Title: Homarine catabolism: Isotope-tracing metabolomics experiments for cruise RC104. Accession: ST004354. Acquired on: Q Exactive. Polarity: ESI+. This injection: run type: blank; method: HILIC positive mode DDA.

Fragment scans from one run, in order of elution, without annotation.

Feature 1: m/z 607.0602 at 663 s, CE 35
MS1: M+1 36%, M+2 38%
m=58.9552;h=17 m=71.0377;h=19 m=88.0641;h=71 m=90.0610;h=20 m=107.9445;h=17 m=177.0433;h=100 m=179.0405;h=91 m=181.0375;h=25 m=274.9124;h=16 m=283.0490;h=38 m=285.0470;h=69 m=287.0443;h=43 m=338.0499;h=82 m=340.0471;h=72 m=342.0438;h=34 m=378.3236;h=20 m=428.9814;h=18 m=565.1611;h=23.

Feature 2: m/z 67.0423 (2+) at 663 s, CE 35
m=51.3162;h=65 m=57.3491;h=59 m=63.8462;h=66 m=63.9032;h=62 m=67.0422;h=100 m=69.0323;h=58 m=75.8671;h=59 m=87.7960;h=52.

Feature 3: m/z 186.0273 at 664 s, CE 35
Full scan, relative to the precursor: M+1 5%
m=57.0706;h=3 m=62.9486;h=9 m=72.0956;h=3 m=91.0091;h=3 m=93.9739;h=3 m=103.9749;h=4 m=121.9852;h=45 m=138.9987;h=4 m=139.9518;h=2 m=139.9956;h=100 m=145.0009;h=14 m=147.8221;h=2 m=163.0114;h=24 m=163.0192;h=4.

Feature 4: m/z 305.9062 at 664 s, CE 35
m=204.0553;h=85 m=255.7487;h=78 m=301.9945;h=100.

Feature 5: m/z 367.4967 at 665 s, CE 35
m=53.0734;h=83 m=57.0393;h=73 m=91.0802;h=91 m=96.0741;h=65 m=204.7658;h=86 m=214.0897;h=100 m=253.1628;h=82.

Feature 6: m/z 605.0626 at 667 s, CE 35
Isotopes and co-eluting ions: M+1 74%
m=54.9058;h=33 m=67.9804;h=39 m=88.0640;h=57 m=177.0433;h=57 m=179.0401;h=81 m=226.9471;h=41 m=258.7244;h=36 m=283.0493;h=41 m=285.0464;h=81 m=316.9388;h=38 m=336.0549;h=39 m=338.0500;h=100 m=340.0475;h=50 m=400.0977;h=37.

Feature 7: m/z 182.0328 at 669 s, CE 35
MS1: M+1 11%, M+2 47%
m=58.9541;h=8 m=94.9751;h=1 m=99.9710;h=4 m=99.9803;h=13 m=117.9907;h=81 m=136.0010;h=100 m=141.0064;h=11 m=154.0105;h=3 m=159.0170;h=19 m=177.0267;h=1 m=182.0329;h=2.

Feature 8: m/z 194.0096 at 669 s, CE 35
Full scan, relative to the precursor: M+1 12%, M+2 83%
m=56.9654;h=9 m=58.0166;h=6 m=58.0658;h=28 m=71.0736;h=13 m=72.0815;h=100 m=90.8977;h=7 m=103.8544;h=8 m=123.0111;h=40 m=123.9254;h=8 m=135.0440;h=83 m=147.0809;h=11 m=148.0453;h=9.

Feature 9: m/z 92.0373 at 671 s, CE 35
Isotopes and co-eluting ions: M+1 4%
m=52.0190;h=100 m=65.0269;h=14 m=66.0220;h=10 m=92.0375;h=15.

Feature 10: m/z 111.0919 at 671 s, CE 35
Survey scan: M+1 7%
m=70.0658;h=17 m=111.0920;h=100.

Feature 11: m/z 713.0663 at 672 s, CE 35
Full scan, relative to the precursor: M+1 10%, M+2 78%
m=71.0378;h=19 m=73.0347;h=6 m=88.0641;h=44 m=90.0612;h=12 m=177.0435;h=80 m=179.0406;h=100 m=181.0375;h=26 m=220.1535;h=12 m=230.0471;h=6 m=232.0444;h=5 m=283.0496;h=32 m=285.0468;h=83 m=287.0434;h=38 m=289.0398;h=7 m=336.0531;h=23 m=338.0498;h=81 m=340.0470;h=62 m=342.0453;h=15.

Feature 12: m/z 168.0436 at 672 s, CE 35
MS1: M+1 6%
m=84.0120;h=9 m=95.0606;h=4 m=100.0247;h=4 m=101.0256;h=4 m=102.0223;h=81 m=104.0015;h=5 m=120.0327;h=64 m=121.9936;h=7 m=122.0119;h=31 m=125.0379;h=9 m=140.0040;h=7 m=140.0223;h=16 m=143.0484;h=7 m=145.0096;h=23 m=145.0277;h=100 m=163.0201;h=23 m=163.0382;h=35 m=168.0436;h=16.

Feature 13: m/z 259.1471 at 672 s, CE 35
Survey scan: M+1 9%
m=58.0659;h=7 m=76.9109;h=5 m=78.9438;h=7 m=169.9430;h=6 m=170.0086;h=6 m=171.9319;h=9 m=184.1582;h=5 m=188.9414;h=14 m=189.1273;h=6 m=189.9422;h=37 m=190.9384;h=7 m=211.9571;h=10 m=212.9514;h=100 m=213.8301;h=52 m=213.8433;h=41 m=213.9540;h=9 m=230.9625;h=29 m=235.9683;h=43.

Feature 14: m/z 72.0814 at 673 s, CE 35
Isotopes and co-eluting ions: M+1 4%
m=55.0550;h=17 m=56.0502;h=1 m=57.0581;h=7 m=72.0815;h=100.

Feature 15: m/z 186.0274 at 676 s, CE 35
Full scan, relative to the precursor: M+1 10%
m=62.9488;h=5 m=103.9752;h=3 m=116.1073;h=5 m=120.0142;h=3 m=120.9887;h=3 m=121.9852;h=51 m=137.0593;h=2 m=137.9983;h=3 m=138.0255;h=3 m=138.9996;h=3 m=139.9956;h=100 m=145.0010;h=15 m=163.0117;h=23 m=163.0193;h=5 m=170.1178;h=3 m=186.0278;h=4.

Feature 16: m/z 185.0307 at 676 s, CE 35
m=60.9512;h=6 m=61.9519;h=5 m=102.9779;h=5 m=119.9880;h=29 m=120.9882;h=47 m=130.9041;h=2 m=137.9983;h=64 m=138.9988;h=100 m=144.0045;h=10 m=157.0046;h=19 m=161.0138;h=10 m=162.0154;h=25 m=180.0202;h=10 m=185.0315;h=5.

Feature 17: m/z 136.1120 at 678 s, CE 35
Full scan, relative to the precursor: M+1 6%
m=121.0888;h=2 m=136.1121;h=100.

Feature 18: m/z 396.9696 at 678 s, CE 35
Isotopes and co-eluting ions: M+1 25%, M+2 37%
m=53.0611;h=37 m=132.8567;h=40 m=185.1186;h=41 m=192.9897;h=88 m=216.0054;h=100 m=234.0161;h=75 m=344.8520;h=46 m=367.2086;h=38 m=372.1683;h=45 m=377.8619;h=39.

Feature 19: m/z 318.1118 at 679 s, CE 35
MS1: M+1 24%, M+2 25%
m=146.0668;h=3 m=201.0072;h=6 m=219.0173;h=9 m=230.0331;h=14 m=248.0438;h=48 m=254.0331;h=27 m=268.0491;h=7 m=270.0642;h=18 m=272.0437;h=16 m=272.0798;h=16 m=277.0862;h=5 m=286.0597;h=6 m=288.0750;h=19 m=290.0905;h=70 m=295.0960;h=69 m=312.9218;h=5 m=313.1066;h=100 m=318.1126;h=20.

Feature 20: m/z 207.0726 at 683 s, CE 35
m=54.9194;h=10 m=70.9537;h=9 m=71.0512;h=10 m=91.0836;h=11 m=100.0248;h=35 m=102.8934;h=10 m=113.9148;h=11 m=118.0353;h=28 m=143.0302;h=100 m=161.0408;h=30 m=166.0464;h=24 m=198.9713;h=14.

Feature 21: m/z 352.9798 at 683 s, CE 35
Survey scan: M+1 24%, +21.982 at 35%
m=182.0654;h=11 m=192.9897;h=100 m=202.8740;h=10 m=211.0000;h=92 m=216.0055;h=88 m=234.0159;h=67 m=239.0206;h=57 m=326.8865;h=16.

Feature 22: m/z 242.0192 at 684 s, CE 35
m=132.9655;h=3 m=166.9938;h=3 m=171.1143;h=4 m=172.1163;h=9 m=172.9729;h=5 m=177.9777;h=4 m=192.9899;h=4 m=194.9867;h=19 m=195.9879;h=100 m=210.9646;h=5 m=212.9971;h=18 m=213.9779;h=8 m=213.9984;h=94 m=218.0030;h=5 m=218.9664;h=31 m=219.0036;h=45 m=237.0144;h=44 m=242.0202;h=11.

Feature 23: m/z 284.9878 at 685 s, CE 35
m=141.8548;h=87 m=144.1790;h=82 m=145.8654;h=93 m=192.9894;h=100 m=210.9996;h=98 m=218.9846;h=87 m=267.0963;h=91.

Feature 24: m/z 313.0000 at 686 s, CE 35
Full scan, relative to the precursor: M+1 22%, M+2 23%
m=86.9099;h=13 m=91.0548;h=100 m=92.0985;h=12 m=134.9991;h=52 m=149.0236;h=30 m=153.0097;h=28 m=158.0147;h=65 m=158.8391;h=15 m=176.0254;h=99 m=181.0312;h=32 m=193.1334;h=21 m=199.0417;h=52 m=214.9955;h=14 m=286.9062;h=16 m=289.9268;h=23 m=301.9795;h=16 m=304.9169;h=14 m=307.9378;h=28.

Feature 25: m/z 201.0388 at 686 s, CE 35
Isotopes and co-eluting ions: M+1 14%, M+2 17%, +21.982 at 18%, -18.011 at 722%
m=126.1070;h=10 m=134.0149;h=11 m=136.9590;h=36 m=136.9964;h=61 m=153.0092;h=12 m=154.9622;h=39 m=154.9696;h=69 m=155.0067;h=75 m=160.0122;h=72 m=172.9730;h=67 m=172.9797;h=14 m=172.9970;h=11 m=176.0249;h=17 m=177.9784;h=30 m=178.0228;h=100 m=195.9886;h=70 m=196.0130;h=22 m=201.0398;h=10.

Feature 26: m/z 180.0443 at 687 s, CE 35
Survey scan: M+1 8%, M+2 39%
m=116.9885;h=8 m=134.9989;h=100 m=137.0031;h=1 m=153.0094;h=95 m=158.0148;h=34 m=176.0254;h=54.

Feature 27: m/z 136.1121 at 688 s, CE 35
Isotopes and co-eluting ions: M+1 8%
m=121.0888;h=2 m=136.1121;h=100.

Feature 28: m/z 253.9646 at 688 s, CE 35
m=136.1526;h=5 m=183.0803;h=6 m=208.0335;h=6 m=212.9382;h=100 m=215.0812;h=18 m=215.0942;h=39 m=230.9360;h=11 m=230.9485;h=86 m=248.9468;h=72 m=253.9646;h=21.

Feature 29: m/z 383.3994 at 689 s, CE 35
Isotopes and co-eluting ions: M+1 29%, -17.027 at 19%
m=53.0740;h=28 m=60.0611;h=32 m=83.0306;h=25 m=193.1339;h=57 m=196.0892;h=35 m=222.1182;h=27 m=248.9469;h=72 m=262.8849;h=30 m=266.9575;h=100 m=267.9577;h=80 m=290.9239;h=74 m=308.9350;h=73.

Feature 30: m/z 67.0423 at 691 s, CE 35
m=52.8355;h=73 m=57.6099;h=73 m=59.1400;h=81 m=59.3669;h=100 m=61.3782;h=77 m=62.6034;h=83.

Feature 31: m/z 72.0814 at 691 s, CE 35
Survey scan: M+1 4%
m=55.0550;h=18 m=56.0502;h=1 m=57.0581;h=6 m=72.0815;h=100.

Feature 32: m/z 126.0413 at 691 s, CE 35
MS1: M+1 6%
m=58.0557;h=7 m=63.9017;h=9 m=84.9278;h=9 m=85.0513;h=14 m=96.9969;h=12 m=101.0253;h=61 m=102.0223;h=100 m=102.9383;h=12 m=103.0194;h=14 m=103.0256;h=77 m=108.0118;h=26 m=119.0358;h=42 m=120.0327;h=78 m=121.0151;h=39 m=121.0360;h=51 m=124.0413;h=14.

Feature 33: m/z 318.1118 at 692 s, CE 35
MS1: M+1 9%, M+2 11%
m=128.0559;h=4 m=146.0662;h=3 m=201.0068;h=7 m=219.0171;h=8 m=230.0330;h=11 m=248.0437;h=52 m=254.0331;h=27 m=268.0486;h=10 m=270.0643;h=17 m=272.0435;h=14 m=272.0796;h=17 m=277.0858;h=3 m=286.0595;h=7 m=288.0746;h=18 m=290.0903;h=77 m=295.0957;h=74 m=313.1064;h=100 m=318.1115;h=19.

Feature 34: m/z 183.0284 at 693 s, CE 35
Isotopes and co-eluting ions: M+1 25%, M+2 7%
m=110.0717;h=6 m=117.9905;h=1 m=118.9862;h=3 m=118.9914;h=3 m=134.9989;h=3 m=136.0003;h=4 m=136.9964;h=80 m=153.0095;h=3 m=154.0103;h=5 m=155.0069;h=100 m=157.0113;h=1 m=159.0159;h=1 m=160.0123;h=32 m=166.1340;h=4 m=176.0253;h=1 m=177.0264;h=2 m=178.0228;h=48 m=183.0282;h=4.

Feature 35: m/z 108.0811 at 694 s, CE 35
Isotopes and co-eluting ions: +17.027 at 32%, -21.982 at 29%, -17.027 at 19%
m=68.9765;h=2 m=68.9938;h=1 m=69.0652;h=1 m=71.0518;h=1 m=71.9995;h=2 m=96.0908;h=2 m=108.0811;h=100.

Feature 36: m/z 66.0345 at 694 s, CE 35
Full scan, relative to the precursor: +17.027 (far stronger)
m=50.0067;h=3 m=50.7850;h=2 m=60.5817;h=2 m=61.0975;h=2 m=63.8857;h=2 m=66.0346;h=100.

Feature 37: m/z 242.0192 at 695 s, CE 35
m=151.9775;h=5 m=177.9775;h=6 m=193.9903;h=5 m=194.9867;h=20 m=195.9613;h=5 m=195.9878;h=100 m=210.9644;h=5 m=212.0007;h=5 m=212.9973;h=20 m=213.9767;h=6 m=213.9982;h=80 m=216.9685;h=6 m=218.0028;h=4 m=218.0265;h=18 m=218.9663;h=28 m=219.0036;h=47 m=237.0144;h=40 m=242.0194;h=9.

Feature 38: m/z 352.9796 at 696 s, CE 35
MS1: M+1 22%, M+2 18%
m=128.9623;h=8 m=192.9893;h=74 m=211.0000;h=89 m=216.0054;h=100 m=234.0156;h=59 m=239.0214;h=34 m=241.8918;h=9 m=290.9294;h=9 m=305.8820;h=9 m=326.8856;h=22.

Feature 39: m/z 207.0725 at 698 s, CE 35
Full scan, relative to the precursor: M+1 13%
m=80.0375;h=9 m=96.0916;h=10 m=98.9514;h=10 m=100.0246;h=27 m=104.0773;h=12 m=107.1017;h=9 m=118.0350;h=10 m=137.8746;h=10 m=143.0301;h=100 m=144.8868;h=10 m=161.0408;h=26 m=166.0458;h=15 m=198.9718;h=10.

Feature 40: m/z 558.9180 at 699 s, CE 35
m=59.0543;h=54 m=60.8987;h=48 m=117.0366;h=54 m=127.8880;h=52 m=155.0327;h=56 m=178.0932;h=54 m=198.0157;h=53 m=201.9831;h=57 m=222.2210;h=71 m=222.2319;h=100 m=230.1539;h=55 m=261.8286;h=54 m=306.9397;h=62 m=378.8825;h=60 m=401.1360;h=60 m=495.9456;h=54.

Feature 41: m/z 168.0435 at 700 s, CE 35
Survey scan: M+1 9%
m=78.0226;h=3 m=84.0120;h=7 m=95.0609;h=2 m=102.0223;h=80 m=104.0016;h=3 m=118.0351;h=3 m=120.0327;h=69 m=121.9936;h=8 m=122.0119;h=32 m=125.0381;h=7 m=140.0041;h=8 m=140.0222;h=15 m=143.0483;h=7 m=145.0094;h=18 m=145.0277;h=100 m=163.0200;h=19 m=163.0382;h=39 m=168.0438;h=16.

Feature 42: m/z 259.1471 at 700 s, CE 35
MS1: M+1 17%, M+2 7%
m=52.0039;h=4 m=82.9494;h=4 m=141.8348;h=4 m=182.0245;h=4 m=191.9567;h=4 m=194.9502;h=5 m=205.8352;h=4 m=209.9678;h=10 m=212.9759;h=100 m=226.9099;h=4 m=226.9233;h=5 m=230.9867;h=4 m=235.9921;h=72 m=253.9771;h=7.

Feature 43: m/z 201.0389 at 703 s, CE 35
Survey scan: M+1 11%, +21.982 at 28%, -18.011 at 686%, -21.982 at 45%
m=134.9989;h=18 m=136.9588;h=28 m=136.9964;h=51 m=152.9734;h=12 m=153.0093;h=13 m=154.9622;h=37 m=154.9692;h=59 m=155.0068;h=87 m=160.0121;h=63 m=172.9728;h=34 m=172.9802;h=14 m=172.9964;h=13 m=177.9780;h=16 m=177.9857;h=13 m=178.0227;h=100 m=195.9883;h=49 m=196.0123;h=25 m=201.0389;h=13.

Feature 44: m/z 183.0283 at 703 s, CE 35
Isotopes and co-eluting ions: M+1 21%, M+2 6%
m=110.0716;h=7 m=118.9861;h=4 m=118.9914;h=2 m=134.9989;h=3 m=136.0001;h=5 m=136.9964;h=81 m=153.0094;h=3 m=154.0103;h=4 m=155.0069;h=100 m=157.0112;h=1 m=160.0123;h=32 m=166.1339;h=3 m=176.0253;h=2 m=178.0229;h=49 m=183.0282;h=4.

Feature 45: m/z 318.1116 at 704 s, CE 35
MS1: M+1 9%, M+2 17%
m=128.0560;h=3 m=146.0661;h=3 m=201.0063;h=8 m=219.0167;h=9 m=230.0329;h=12 m=248.0437;h=48 m=254.0330;h=24 m=268.0487;h=10 m=270.0645;h=24 m=272.0434;h=19 m=272.0798;h=17 m=277.0865;h=3 m=286.0596;h=5 m=288.0746;h=19 m=290.0904;h=80 m=295.0957;h=72 m=313.1063;h=100 m=318.1119;h=20.

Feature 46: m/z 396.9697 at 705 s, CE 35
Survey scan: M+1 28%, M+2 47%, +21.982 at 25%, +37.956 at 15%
m=62.9085;h=22 m=145.0989;h=23 m=177.9212;h=26 m=192.9891;h=100 m=210.9996;h=83 m=216.0050;h=63 m=234.0154;h=61 m=239.0209;h=36 m=274.9588;h=26 m=283.0020;h=24 m=329.9091;h=37 m=370.8962;h=36.

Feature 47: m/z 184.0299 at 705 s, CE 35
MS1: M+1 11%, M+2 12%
m=111.0556;h=3 m=117.0511;h=5 m=118.0352;h=5 m=119.9879;h=30 m=135.0614;h=7 m=136.0456;h=5 m=136.9964;h=15 m=137.9978;h=100 m=143.0036;h=7 m=155.0069;h=25 m=156.0078;h=58 m=160.0125;h=3 m=161.0137;h=29 m=161.0407;h=12 m=178.0226;h=9 m=179.0238;h=27 m=179.0512;h=4 m=184.0301;h=4.

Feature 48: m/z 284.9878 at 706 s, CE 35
m=69.2887;h=14 m=75.2690;h=12 m=78.6974;h=15 m=210.9996;h=14 m=214.8535;h=44 m=214.8664;h=100 m=219.5388;h=12.

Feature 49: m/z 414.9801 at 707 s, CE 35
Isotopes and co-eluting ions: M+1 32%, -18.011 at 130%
m=57.9299;h=17 m=66.8870;h=16 m=78.9821;h=20 m=119.0856;h=68 m=124.8809;h=19 m=158.8802;h=19 m=238.1830;h=19 m=251.9801;h=100 m=254.9736;h=19 m=274.9962;h=34 m=292.9590;h=23 m=379.4654;h=22.

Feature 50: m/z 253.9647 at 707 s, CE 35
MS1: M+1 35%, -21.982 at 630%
m=63.9684;h=4 m=180.9231;h=5 m=196.1912;h=5 m=212.9382;h=96 m=230.9486;h=100 m=248.9467;h=69 m=253.9648;h=17.

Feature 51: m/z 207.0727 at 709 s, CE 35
m=52.0515;h=13 m=62.0211;h=14 m=100.0246;h=29 m=104.8819;h=14 m=118.0352;h=27 m=127.0792;h=15 m=143.0303;h=100 m=147.1921;h=12 m=161.0408;h=20 m=181.0269;h=12.

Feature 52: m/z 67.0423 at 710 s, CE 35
m=50.7690;h=68 m=55.8068;h=67 m=60.3523;h=63 m=61.8740;h=72 m=67.0423;h=100.

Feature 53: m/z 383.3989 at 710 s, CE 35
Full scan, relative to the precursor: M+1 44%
m=65.0420;h=15 m=79.9350;h=16 m=108.0881;h=18 m=169.9637;h=16 m=193.1326;h=18 m=218.8989;h=71 m=248.9461;h=21 m=260.9375;h=17 m=266.9566;h=100 m=267.9582;h=26 m=290.9240;h=44 m=307.9378;h=33 m=308.9345;h=52.

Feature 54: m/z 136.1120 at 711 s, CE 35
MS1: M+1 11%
m=121.0888;h=2 m=136.1121;h=100.

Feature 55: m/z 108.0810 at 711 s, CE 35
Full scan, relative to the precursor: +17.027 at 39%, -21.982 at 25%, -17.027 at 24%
m=54.7820;h=1 m=59.0797;h=1 m=61.4139;h=1 m=63.6776;h=1 m=69.2949;h=2 m=69.3200;h=1 m=69.3251;h=1 m=72.1308;h=1 m=72.2578;h=2 m=72.2796;h=1 m=72.3211;h=2 m=108.0811;h=100.

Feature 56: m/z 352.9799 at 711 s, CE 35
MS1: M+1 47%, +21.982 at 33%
m=56.0299;h=10 m=79.9248;h=10 m=111.0294;h=8 m=143.9349;h=9 m=180.0995;h=8 m=192.9893;h=100 m=210.9998;h=85 m=216.0054;h=68 m=234.0154;h=46 m=239.0212;h=30.

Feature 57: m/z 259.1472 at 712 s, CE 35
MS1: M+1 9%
m=78.8742;h=4 m=127.1343;h=5 m=158.8054;h=5 m=161.0967;h=6 m=189.1244;h=4 m=194.9508;h=5 m=198.8976;h=5 m=200.2060;h=4 m=209.9682;h=6 m=212.9613;h=16 m=212.9762;h=100 m=213.9762;h=6 m=217.1587;h=8 m=217.9822;h=4 m=230.9863;h=6 m=235.9921;h=94 m=240.1069;h=4.

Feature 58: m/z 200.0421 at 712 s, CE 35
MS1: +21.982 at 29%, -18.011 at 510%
m=76.9286;h=17 m=78.8807;h=10 m=113.1077;h=11 m=134.9988;h=10 m=135.9649;h=11 m=136.0000;h=64 m=150.9767;h=27 m=152.9650;h=11 m=152.9740;h=25 m=153.0098;h=14 m=153.9754;h=12 m=154.0104;h=64 m=159.0157;h=55 m=171.9768;h=11 m=176.9513;h=9 m=177.0263;h=100 m=178.9219;h=10 m=194.9864;h=61.

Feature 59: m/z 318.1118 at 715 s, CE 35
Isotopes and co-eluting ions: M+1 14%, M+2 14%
m=146.0663;h=4 m=201.0072;h=6 m=219.0171;h=10 m=219.8541;h=6 m=230.0333;h=15 m=248.0435;h=41 m=254.0329;h=26 m=268.0490;h=11 m=270.0644;h=22 m=272.0439;h=14 m=272.0799;h=17 m=286.0588;h=8 m=288.0747;h=17 m=290.0904;h=78 m=293.0805;h=4 m=295.0959;h=71 m=313.1064;h=100 m=318.1118;h=16.

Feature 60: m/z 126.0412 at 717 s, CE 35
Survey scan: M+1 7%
m=51.9583;h=8 m=52.0756;h=9 m=78.9648;h=10 m=85.0513;h=15 m=96.0673;h=9 m=100.0245;h=11 m=101.0254;h=58 m=102.0224;h=100 m=102.9380;h=16 m=103.0195;h=11 m=103.0256;h=74 m=119.0357;h=44 m=120.0327;h=72 m=121.0152;h=67 m=121.0361;h=57 m=124.0414;h=14.

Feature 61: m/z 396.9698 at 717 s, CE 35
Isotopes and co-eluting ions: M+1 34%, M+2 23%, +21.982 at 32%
m=50.9759;h=20 m=54.0519;h=21 m=82.8820;h=26 m=95.0049;h=26 m=192.9896;h=83 m=211.0004;h=64 m=216.0054;h=100 m=219.1380;h=91 m=234.0165;h=44 m=239.0204;h=30 m=329.9076;h=26 m=336.9751;h=24 m=370.8971;h=31.

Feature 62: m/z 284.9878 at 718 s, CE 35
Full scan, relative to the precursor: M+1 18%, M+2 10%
m=51.0434;h=64 m=132.9657;h=66 m=135.9969;h=67 m=150.9763;h=100.

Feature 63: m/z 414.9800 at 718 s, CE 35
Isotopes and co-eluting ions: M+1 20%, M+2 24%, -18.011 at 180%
m=50.0547;h=21 m=50.9209;h=18 m=63.9198;h=19 m=83.8908;h=19 m=119.0858;h=77 m=127.1104;h=27 m=203.9391;h=27 m=233.9701;h=23 m=251.9804;h=100 m=254.9750;h=40 m=274.9955;h=36 m=292.9564;h=28 m=342.0278;h=24 m=344.8840;h=47 m=375.4287;h=24.

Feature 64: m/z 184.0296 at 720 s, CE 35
m=117.0511;h=8 m=118.0350;h=5 m=119.9878;h=33 m=135.0614;h=8 m=135.9998;h=4 m=136.0455;h=6 m=136.9962;h=19 m=137.9709;h=4 m=137.9978;h=100 m=143.0035;h=8 m=154.0101;h=6 m=155.0068;h=27 m=156.0078;h=63 m=161.0137;h=33 m=161.0405;h=13 m=178.0230;h=7 m=179.0238;h=35 m=179.0512;h=5.

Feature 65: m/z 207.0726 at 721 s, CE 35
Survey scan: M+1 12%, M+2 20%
m=55.0671;h=9 m=100.0246;h=29 m=118.0351;h=14 m=143.0303;h=100 m=145.1079;h=9 m=161.0408;h=17 m=166.0465;h=18 m=180.9602;h=12 m=191.0678;h=9 m=198.9713;h=21.

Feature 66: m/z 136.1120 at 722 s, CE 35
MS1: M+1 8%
m=121.0888;h=3 m=136.1121;h=100.

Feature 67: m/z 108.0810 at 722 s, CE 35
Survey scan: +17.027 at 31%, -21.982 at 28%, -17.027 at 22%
m=52.9655;h=1 m=88.0402;h=1 m=104.0526;h=2 m=108.0811;h=100.

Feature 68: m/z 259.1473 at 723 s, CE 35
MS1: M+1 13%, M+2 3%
m=97.0288;h=7 m=149.8527;h=5 m=194.9498;h=6 m=209.9677;h=6 m=212.9619;h=16 m=212.9764;h=100 m=216.0627;h=41 m=217.1589;h=6 m=217.1864;h=5 m=228.9768;h=6 m=235.9918;h=91 m=253.9800;h=6.

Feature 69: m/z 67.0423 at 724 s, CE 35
m=66.0346;h=17 m=67.0298;h=100 m=67.0379;h=28 m=67.0550;h=13 m=67.2842;h=13.

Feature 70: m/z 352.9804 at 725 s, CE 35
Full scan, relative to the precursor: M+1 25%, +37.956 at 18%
m=100.8514;h=14 m=192.9896;h=100 m=210.9998;h=92 m=216.0055;h=99 m=232.8864;h=14 m=234.0157;h=76 m=239.0217;h=32 m=289.3277;h=14 m=326.8859;h=19.

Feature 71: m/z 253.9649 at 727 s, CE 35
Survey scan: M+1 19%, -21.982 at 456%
m=114.9217;h=4 m=177.9026;h=4 m=212.9382;h=92 m=230.9487;h=100 m=248.9467;h=73 m=253.9648;h=19.

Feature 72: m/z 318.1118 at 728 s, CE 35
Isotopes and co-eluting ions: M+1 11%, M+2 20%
m=128.0556;h=5 m=146.0662;h=3 m=201.0067;h=5 m=219.0173;h=11 m=230.0332;h=12 m=248.0437;h=40 m=254.0331;h=22 m=268.0486;h=9 m=270.0643;h=19 m=272.0438;h=13 m=272.0804;h=17 m=286.0591;h=6 m=288.0751;h=16 m=290.0904;h=78 m=293.0801;h=2 m=295.0959;h=69 m=313.1065;h=100 m=318.1122;h=15.

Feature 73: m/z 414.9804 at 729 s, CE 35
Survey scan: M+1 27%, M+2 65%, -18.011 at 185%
m=94.8825;h=25 m=110.1019;h=21 m=119.0857;h=89 m=199.2419;h=20 m=246.8667;h=23 m=251.9809;h=100 m=254.9768;h=38 m=274.9963;h=29 m=321.6723;h=22 m=355.7712;h=26.

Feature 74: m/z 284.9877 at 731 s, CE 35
m=54.9864;h=88 m=70.9518;h=97 m=72.0981;h=94 m=83.1047;h=91 m=94.8705;h=91 m=103.9898;h=92 m=111.0621;h=97 m=117.1420;h=100 m=178.0392;h=99.
